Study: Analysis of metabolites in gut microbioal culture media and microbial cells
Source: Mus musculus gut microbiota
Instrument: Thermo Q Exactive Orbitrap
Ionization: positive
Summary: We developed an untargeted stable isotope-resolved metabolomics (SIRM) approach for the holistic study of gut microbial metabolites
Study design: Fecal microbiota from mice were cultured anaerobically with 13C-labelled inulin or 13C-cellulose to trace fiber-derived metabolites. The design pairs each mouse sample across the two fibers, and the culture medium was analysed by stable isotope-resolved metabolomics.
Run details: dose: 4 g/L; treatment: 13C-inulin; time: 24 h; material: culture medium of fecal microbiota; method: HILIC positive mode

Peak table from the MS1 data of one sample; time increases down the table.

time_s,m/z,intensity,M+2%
151,293.100,7.7e5,-
153,284.139,4.1e6,-
153,285.134,3.8e6,-
153,236.116,2.6e6,-
153,155.118,2.1e6,-
153,209.092,1.4e6,-
153,253.194,1.1e6,-
153,446.205,8.6e5,-
153,259.107,8.1e5,-
153,115.039,7.0e5,-
153,110.072,6.9e5,-
153,378.215,6.8e5,-
154,114.092,5.0e6,-
154,269.106,4.0e6,-
154,214.118,3.3e6,-
154,134.027,2.6e6,-
154,161.092,1.1e6,-
154,115.087,9.3e5,-
154,397.184,8.5e5,-
154,257.100,8.1e5,-
154,159.076,8.0e5,-
154,135.030,7.5e5,-
154,129.102,6.7e5,-
155,156.104,9.5e5,-
155,134.081,8.2e5,-
155,188.092,6.6e5,-
157,157.097,3.1e6,-
157,241.154,2.0e6,-
157,197.092,1.7e6,-
157,187.108,1.5e6,-
157,154.097,1.2e6,-
157,377.212,8.4e5,-
158,195.076,6.7e6,-
158,212.095,6.3e6,-
158,147.076,2.6e6,-
158,395.177,1.5e6,-
158,260.124,1.3e6,-
158,234.084,1.0e6,-
158,215.102,8.9e5,-
160,176.092,5.9e6,-
160,104.071,1.3e6,-
160,130.050,9.1e5,-
160,251.114,6.9e5,-
161,282.147,1.7e6,-
161,281.143,1.6e6,-
161,280.140,1.6e6,-
161,279.137,1.5e6,-
161,283.150,1.2e6,-
161,325.251,1.1e6,-
161,278.133,6.9e5,-
164,147.086,2.3e6,-
164,474.304,1.5e6,-
164,142.063,1.0e6,-
164,146.083,6.3e5,-
165,327.267,6.6e6,-
165,259.128,1.9e6,-
165,224.083,1.1e6,-
165,341.246,1.0e6,-
165,306.181,8.6e5,-
165,81.045,6.9e5,-
167,167.154,1.8e6,-
167,326.263,1.8e6,-
167,136.076,1.2e6,-
168,265.097,1.0e6,-
168,203.117,9.5e5,-
168,130.065,9.5e5,-
168,115.123,7.8e5,-
168,264.131,6.6e5,-
168,343.233,6.4e5,-
170,138.091,3.0e6,-
170,170.074,2.9e6,-
170,124.076,1.9e6,-
170,148.097,1.1e6,-
170,301.063,1.1e6,-
170,202.046,9.2e5,-
170,356.051,9.0e5,-
170,160.076,8.5e5,-
170,200.103,6.4e5,-
174,116.080,1.5e6,-
175,110.060,3.6e6,-
175,101.061,1.1e6,-
175,187.144,1.1e6,-
175,386.062,7.2e5,-
177,209.103,3.6e6,-
178,169.076,1.6e6,-
178,239.113,1.2e6,-
187,139.123,1.3e6,-
188,149.023,2.6e6,-
188,223.096,7.2e5,-
191,216.159,1.3e6,-
195,257.091,7.2e5,-
197,192.087,2.9e6,-
197,101.062,1.1e6,-
197,184.060,1.1e6,-
197,191.084,9.8e5,-
197,685.560,7.5e5,-
197,687.566,7.3e5,-
197,686.563,6.4e5,-
198,247.107,2.6e6,-
198,683.553,6.4e5,-
